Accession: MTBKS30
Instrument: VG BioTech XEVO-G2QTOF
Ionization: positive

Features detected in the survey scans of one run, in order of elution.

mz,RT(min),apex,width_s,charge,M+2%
128.106,9.06,2.2e2,1,-,-
195.991,9.06,1.6e2,4,-,-
186.982,9.07,2.7e2,6,-,-
297.245,9.10,2.7e2,5,-,-
284.332,9.11,3.4e2,6,-,-
289.630,9.12,2.9e2,3,2,-
271.661,9.12,2.2e2,3,-,-
113.021,9.13,2.4e2,3,-,-
554.442,9.13,1.4e2,5,-,-
548.301,9.14,4.7e2,4,-,-
558.297,9.14,4.0e2,4,-,-
549.304,9.14,3.0e2,2,-,-
279.646,9.14,2.6e2,4,-,-
184.072,9.14,2.4e2,5,-,-
338.279,9.14,2.1e2,7,-,-
188.958,9.15,1.7e2,10,-,-
546.297,9.17,2.4e2,5,-,-
355.283,9.17,2.0e2,6,-,-
287.121,9.19,4.2e2,6,-,-
560.377,9.19,3.7e2,6,-,-
243.216,9.19,3.5e2,7,-,-
431.320,9.19,3.2e2,6,-,-
269.174,9.19,2.3e2,6,-,-
546.361,9.19,2.2e2,5,-,-
277.132,9.19,2.0e2,7,-,-
309.209,9.19,1.7e2,6,-,-
284.327,9.19,1.7e2,7,-,-
255.229,9.19,1.6e2,6,-,-
269.647,9.19,1.5e2,6,-,-
546.786,9.19,1.3e2,6,-,-
543.781,9.20,5.3e2,5,-,-
515.328,9.20,3.2e2,5,-,-
336.258,9.20,2.8e2,6,-,-
223.994,9.20,1.4e2,5,-,-
269.146,9.24,2.2e2,7,-,-
149.930,9.24,1.6e2,9,-,-
472.311,9.25,1.4e2,3,-,-
153.127,9.26,1.7e2,4,-,-
142.124,9.26,1.5e2,11,-,-
171.150,9.26,1.4e2,8,-,-
277.142,9.26,1.4e2,6,-,-
512.398,9.26,1.3e2,5,-,-
555.289,9.27,1.4e2,4,-,-
525.221,9.28,1.7e2,4,-,-
140.995,9.28,2.3e2,8,-,-
223.990,9.29,2.3e2,2,-,-
141.986,9.29,2.0e2,3,-,-
91.504,9.30,2.2e2,6,-,-
110.019,9.30,1.6e2,12,-,-
112.521,9.30,2.2e2,1,-,-
522.343,9.30,2.0e2,2,-,-
188.962,9.30,1.3e2,2,-,-
90.505,9.31,5.0e2,11,-,-
182.963,9.31,1.7e2,4,-,-
132.532,9.32,1.5e2,2,-,-
186.981,9.32,4.0e2,4,-,-
479.286,9.32,1.5e2,3,-,-
142.121,9.33,1.8e2,5,-,-
121.065,9.33,1.5e2,8,-,-
149.933,9.33,1.4e2,2,-,-
959.329,9.34,2.5e2,4,1,-
452.237,9.34,1.6e2,7,-,-
163.038,9.34,2.1e2,4,-,-
452.249,9.34,1.8e2,5,-,-
148.061,9.35,1.8e2,4,-,-
156.988,9.35,1.6e2,5,-,-
469.262,9.35,1.5e2,5,-,-
176.086,9.35,1.8e2,4,-,-
267.176,9.35,1.5e2,5,-,-
281.241,9.35,1.4e2,6,-,-
532.343,9.38,3.0e2,3,-,-
147.933,9.38,1.5e2,4,-,-
130.050,9.39,3.3e2,9,-,-
261.227,9.39,2.2e2,4,-,-
277.208,9.39,1.5e2,4,-,-
555.287,9.39,1.5e2,4,-,-
261.220,9.39,3.6e2,4,-,-
158.001,9.39,1.4e2,5,-,-
156.992,9.40,2.5e2,5,-,-
532.328,9.40,1.9e2,5,-,-
169.087,9.40,2.7e2,6,-,-
153.126,9.40,1.7e2,2,-,-
141.979,9.41,2.5e2,2,-,-
469.253,9.41,2.3e2,3,-,-
255.234,9.41,2.1e2,3,-,-
295.229,9.41,1.7e2,2,-,-
623.245,9.41,5.1e2,2,-,-
553.273,9.41,3.5e2,6,1,-
131.534,9.41,2.6e2,6,-,-
279.237,9.41,1.8e2,2,-,-
91.501,9.41,1.7e2,6,-,-
176.091,9.43,2.1e2,3,-,-
112.518,9.43,3.8e2,10,-,-
281.250,9.43,2.1e2,1,-,-
217.160,9.43,1.8e2,4,-,-
326.372,9.43,1.8e2,1,-,-
279.228,9.43,3.6e2,3,-,-
281.246,9.44,2.9e2,2,-,-
169.084,9.44,2.9e2,3,-,-
190.957,9.44,2.1e2,2,-,-
357.154,9.44,1.9e2,1,-,-
131.530,9.44,1.6e2,4,-,-
504.298,9.44,1.4e2,3,-,-
186.984,9.45,5.7e2,2,-,-
331.283,9.45,3.2e2,3,-,-
357.165,9.45,1.4e2,2,-,-
313.273,9.45,2.2e2,2,1,-
297.243,9.45,1.4e2,2,-,-
653.261,9.46,2.2e2,4,-,-
169.089,9.46,1.9e2,2,-,-
475.379,9.46,1.4e2,2,-,-
213.190,9.46,1.4e2,2,-,-
451.152,9.47,1.5e2,2,-,-
156.990,9.47,2.4e2,3,-,-
235.170,9.47,1.8e2,2,-,-
169.080,9.47,1.6e2,2,-,-
148.056,9.48,1.4e2,5,-,-
520.345,9.48,1.8e2,2,-,-
493.384,9.48,1.4e2,4,-,-
331.278,9.49,2.1e2,3,-,-
313.268,9.49,1.6e2,1,-,-
669.251,9.49,1.3e2,3,-,-
163.039,9.49,3.4e2,4,-,-
689.207,9.49,2.1e2,3,-,-
94.044,9.49,1.9e2,3,-,-
165.982,9.49,1.5e2,6,-,-
130.044,9.50,2.3e2,2,-,-
190.960,9.50,1.5e2,5,-,-
281.245,9.50,1.9e2,2,-,-
139.988,9.51,5.5e2,6,-,-
141.982,9.51,2.1e2,3,-,-
705.198,9.51,1.7e2,4,-,-
475.375,9.51,1.4e2,4,-,-
255.229,9.51,3.3e2,3,-,-
279.236,9.51,3.3e2,3,-,-
176.093,9.51,2.7e2,1,-,-
158.959,9.51,1.8e2,4,-,-
188.957,9.52,1.9e2,3,-,-
652.256,9.52,1.9e2,4,-,-
90.505,9.55,5.8e2,11,-,-
279.231,9.55,5.7e2,5,-,-
141.985,9.55,2.7e2,3,-,-
147.076,9.55,1.5e2,5,-,-
186.981,9.56,3.2e2,4,-,-
284.905,9.56,1.6e2,2,-,-
149.931,9.56,1.6e2,7,-,-
469.250,9.56,1.5e2,4,-,-
195.991,9.56,1.4e2,3,-,-
128.106,9.56,2.8e2,1,-,-
297.243,9.56,1.8e2,3,-,-
509.384,9.57,1.4e2,1,-,-
281.251,9.57,2.3e2,2,-,-
148.059,9.57,2.2e2,4,-,-
130.053,9.57,2.2e2,4,-,-
101.072,9.57,2.0e2,3,-,-
160.982,9.57,1.3e2,5,-,-
329.267,9.58,3.3e2,4,-,-
526.407,9.58,3.2e2,2,-,-
284.910,9.58,2.0e2,5,-,-
491.374,9.58,2.7e2,3,-,-
156.991,9.58,1.6e2,2,-,-
120.065,9.58,1.5e2,1,-,-
203.181,9.58,1.4e2,2,-,-
279.228,9.59,4.3e2,2,-,-
547.348,9.59,2.7e2,3,-,-
131.532,9.59,2.2e2,6,-,-
255.228,9.59,2.7e2,2,-,-
203.178,9.59,1.9e2,2,-,-
496.355,9.59,1.4e2,1,-,-
142.988,9.60,1.6e2,2,-,-
355.411,9.60,3.1e2,1,-,-
311.258,9.60,1.5e2,3,-,-
491.384,9.60,1.3e2,3,-,-
496.347,9.61,3.8e2,3,1,-
188.958,9.61,1.8e2,3,-,-
190.953,9.61,1.7e2,2,-,-
354.405,9.61,4.7e2,3,-,-
281.247,9.61,1.9e2,2,-,-
182.961,9.61,1.4e2,4,-,-
496.334,9.62,4.3e2,3,-,-
354.418,9.62,3.9e2,2,-,-
354.410,9.62,8.4e2,5,-,-
169.087,9.62,3.3e2,8,-,-
279.231,9.62,2.3e2,7,-,-
106.086,9.62,2.1e2,2,-,-
186.976,9.62,1.8e2,2,-,-
112.519,9.63,3.5e2,15,-,-
156.993,9.63,2.2e2,3,-,-
532.324,9.63,1.6e2,1,-,-
113.017,9.63,5.6e2,2,-,-
176.091,9.63,2.2e2,3,-,-
128.106,9.63,2.1e2,1,-,-
156.988,9.63,1.8e2,4,-,-
195.993,9.64,1.6e2,2,-,-
223.987,9.64,2.1e2,2,-,-
130.049,9.64,3.9e2,2,-,-
190.957,9.64,1.7e2,4,-,-
158.984,9.64,1.3e2,1,-,-
158.961,9.65,2.5e2,6,-,-
203.181,9.65,1.4e2,4,-,-
281.247,9.65,2.4e2,2,1,-
147.931,9.65,2.3e2,7,-,-
147.077,9.65,1.8e2,2,-,-
188.956,9.65,1.7e2,3,-,-
98.985,9.65,1.6e2,1,-,-
85.076,9.65,1.3e2,1,-,-
419.257,9.66,3.0e2,1,-,-
149.931,9.66,2.4e2,2,-,-
121.064,9.66,1.9e2,3,-,-
142.121,9.67,2.6e2,1,-,-
454.290,9.67,2.6e2,3,-,-
203.178,9.67,1.5e2,3,-,-
141.985,9.67,3.4e2,3,-,-
156.993,9.67,1.9e2,2,-,-
135.079,9.67,1.6e2,10,-,-
437.269,9.68,7.3e2,3,1,-
186.982,9.68,3.7e2,3,-,-
176.095,9.68,1.8e2,1,-,-
537.338,9.68,1.7e2,3,-,-
419.262,9.68,4.5e2,4,-,-
130.047,9.68,2.2e2,2,-,-
163.037,9.68,2.2e2,2,-,-
335.267,9.68,1.6e2,1,-,-
469.257,9.68,1.5e2,6,-,-
116.071,9.68,1.3e2,1,-,-
269.192,9.68,3.9e2,2,-,-
475.227,9.69,3.5e2,6,-,-
354.417,9.69,2.7e2,2,-,-
483.331,9.69,2.3e2,5,-,-
468.309,9.69,1.8e2,3,-,-
475.237,9.70,2.8e2,3,-,-
101.073,9.70,1.5e2,4,-,-
90.506,9.70,6.4e2,6,-,-
437.262,9.70,3.5e2,3,-,-
482.326,9.72,5.3e2,4,-,-
509.388,9.72,2.2e2,6,-,-
454.299,9.73,2.2e2,4,-,-
203.180,9.73,1.9e2,3,-,-
190.960,9.73,1.8e2,3,-,-
139.990,9.73,3.9e2,6,-,-
142.121,9.73,1.6e2,5,-,-
509.381,9.73,1.5e2,6,-,-
482.314,9.74,2.3e2,3,-,-
106.086,9.74,1.6e2,2,-,-
90.509,9.74,2.9e2,2,-,-
454.286,9.74,1.8e2,2,-,-
94.044,9.74,1.5e2,6,-,-
281.241,9.75,1.5e2,1,-,-
104.107,9.75,1.4e2,2,-,-
255.229,9.76,2.8e2,3,-,-
176.091,9.76,2.0e2,2,-,-
437.278,9.76,1.5e2,1,-,-
186.984,9.76,3.0e2,4,-,-
140.991,9.76,1.6e2,5,-,-
116.074,9.76,1.5e2,1,-,-
156.989,9.76,1.4e2,3,-,-
153.126,9.77,1.6e2,3,-,-
182.964,9.77,1.4e2,1,-,-
532.325,9.77,1.8e2,2,-,-
190.958,9.78,1.7e2,2,-,-
165.982,9.78,1.6e2,3,-,-
295.230,9.78,1.6e2,3,-,-
148.061,9.79,1.9e2,2,-,-
255.233,9.80,3.5e2,13,-,-
454.293,9.80,3.2e2,2,-,-
90.502,9.80,2.7e2,3,-,-
223.992,9.80,2.4e2,2,-,-
149.932,9.80,1.8e2,1,-,-
160.985,9.80,1.5e2,2,-,-
169.085,9.80,2.6e2,10,-,-
195.995,9.80,1.5e2,1,-,-
132.532,9.80,2.2e2,1,-,-
141.984,9.80,2.1e2,2,-,-
203.178,9.81,3.6e2,3,-,-
91.504,9.81,2.8e2,5,-,-
128.107,9.81,2.7e2,3,-,-
140.995,9.81,2.4e2,3,-,-
163.038,9.81,2.4e2,4,-,-
139.987,9.82,6.3e2,3,-,-
147.931,9.82,1.9e2,4,-,-
85.076,9.82,2.2e2,2,-,-
171.149,9.82,1.5e2,2,-,-
454.283,9.82,3.5e2,1,-,-
131.533,9.82,3.3e2,3,-,-
496.327,9.82,2.3e2,1,-,-
188.960,9.82,1.7e2,2,-,-
190.955,9.82,1.4e2,3,-,-
454.299,9.83,2.7e2,3,-,-
135.080,9.83,2.0e2,3,-,-
142.123,9.83,1.6e2,3,-,-
90.506,9.84,6.3e2,2,-,-
555.292,9.84,2.4e2,4,-,-
149.931,9.84,2.1e2,2,-,-
101.070,9.84,1.6e2,4,-,-
158.959,9.84,1.5e2,9,-,-
279.231,9.85,1.9e2,4,-,-
147.076,9.85,1.7e2,8,-,-
251.142,9.85,1.4e2,2,-,-
355.280,9.85,2.4e2,2,-,-
160.981,9.86,2.5e2,3,-,-
91.501,9.86,2.2e2,6,-,-
480.307,9.86,1.9e2,5,-,-
255.234,9.86,3.9e2,6,-,-
140.996,9.86,2.7e2,4,-,-
156.994,9.86,2.0e2,2,-,-
337.275,9.86,1.7e2,2,-,-
493.386,9.86,6.3e2,4,1,-
148.060,9.86,1.9e2,5,-,-
431.315,9.87,3.6e2,4,1,-
556.457,9.87,2.8e2,3,-,-
128.105,9.87,2.0e2,6,-,-
99.511,9.87,1.6e2,3,-,-
354.414,9.87,1.5e2,4,-,-
121.066,9.87,1.5e2,8,-,-
263.240,9.90,3.7e2,5,-,-
457.371,9.90,3.0e2,4,1,-
475.389,9.90,2.7e2,3,-,-
110.020,9.90,2.5e2,3,-,-
182.960,9.90,2.0e2,4,-,-
557.459,9.90,2.0e2,3,-,-
281.245,9.90,1.7e2,4,-,-
555.300,9.90,1.7e2,3,-,-
295.226,9.90,3.8e2,6,-,-
523.302,9.90,2.8e2,3,-,-
549.354,9.90,2.6e2,5,-,-
141.981,9.90,2.1e2,4,-,-
297.245,9.90,1.6e2,3,-,-
283.258,9.91,1.6e2,6,-,-
475.377,9.91,3.2e2,5,-,-
449.318,9.91,2.7e2,3,-,-
337.270,9.91,2.1e2,3,-,-
190.957,9.91,1.9e2,4,-,-
158.963,9.91,1.8e2,3,-,-
494.399,9.92,1.8e2,3,-,-
101.068,9.92,1.6e2,3,-,-
277.212,9.93,2.9e2,5,-,-
163.040,9.93,1.9e2,5,-,-
523.337,9.94,2.1e2,3,-,-
203.173,9.94,1.4e2,2,-,-
142.123,9.95,1.8e2,2,-,-
104.106,9.96,2.0e2,2,-,-
171.148,9.96,1.6e2,3,-,-
493.382,9.96,2.1e2,2,-,-
149.931,9.96,1.7e2,3,-,-
255.231,9.97,2.5e2,2,-,-
112.517,9.97,2.2e2,4,-,-
130.048,9.98,3.4e2,4,-,-
539.355,9.98,1.7e2,7,-,-
539.342,9.98,3.2e2,4,1,-
195.992,9.98,1.8e2,4,-,-
148.064,9.98,1.4e2,3,-,-
456.310,9.99,6.0e2,3,1,-
403.263,9.99,4.5e2,2,-,-
540.337,9.99,1.4e2,3,-,-
477.235,9.99,5.0e2,3,1,-
470.339,9.99,2.0e2,2,-,-
423.278,9.99,1.8e2,4,-,-
173.125,9.99,1.8e2,1,-,-
290.128,9.99,1.6e2,2,-,-
163.037,10.00,2.4e2,10,-,-
470.326,10.00,2.9e2,3,-,-
151.035,10.00,1.7e2,2,-,-
279.232,10.00,1.7e2,2,-,-
112.520,10.01,4.2e2,6,-,-
116.070,10.01,1.5e2,2,-,-
295.223,10.01,1.8e2,2,-,-
404.267,10.01,1.4e2,3,-,-
403.266,10.02,2.1e2,3,-,-
101.071,10.02,1.9e2,6,-,-
148.059,10.02,2.8e2,2,-,-
659.215,10.02,2.8e2,3,-,-
289.133,10.02,2.7e2,4,-,-
691.228,10.02,2.5e2,2,-,-
440.290,10.02,1.7e2,4,-,-
188.956,10.02,1.6e2,4,-,-
91.503,10.03,3.2e2,6,-,-
673.201,10.03,2.8e2,3,-,-
205.195,10.03,1.7e2,4,-,-
675.226,10.03,5.7e2,4,-,-
186.981,10.03,4.5e2,16,-,-
456.306,10.03,2.9e2,3,-,-
676.220,10.03,2.5e2,4,-,-
689.205,10.03,2.4e2,3,-,-
255.235,10.03,2.2e2,4,-,-
435.256,10.03,1.9e2,4,-,-
721.233,10.03,1.7e2,4,-,-
281.242,10.03,1.3e2,4,-,-
658.211,10.06,4.8e2,3,-,-
165.983,10.06,1.4e2,5,-,-
658.247,10.06,1.3e2,3,-,-
279.157,10.06,3.8e2,7,-,-
674.224,10.06,2.6e2,4,-,-
637.275,10.07,3.0e2,4,-,-
637.264,10.07,2.1e2,3,-,-
128.107,10.07,2.0e2,5,-,-
689.227,10.07,1.9e2,3,-,-
135.078,10.07,1.7e2,3,-,-
284.910,10.07,2.5e2,5,-,-
758.562,10.07,1.7e2,1,-,-
669.270,10.07,1.5e2,4,-,-
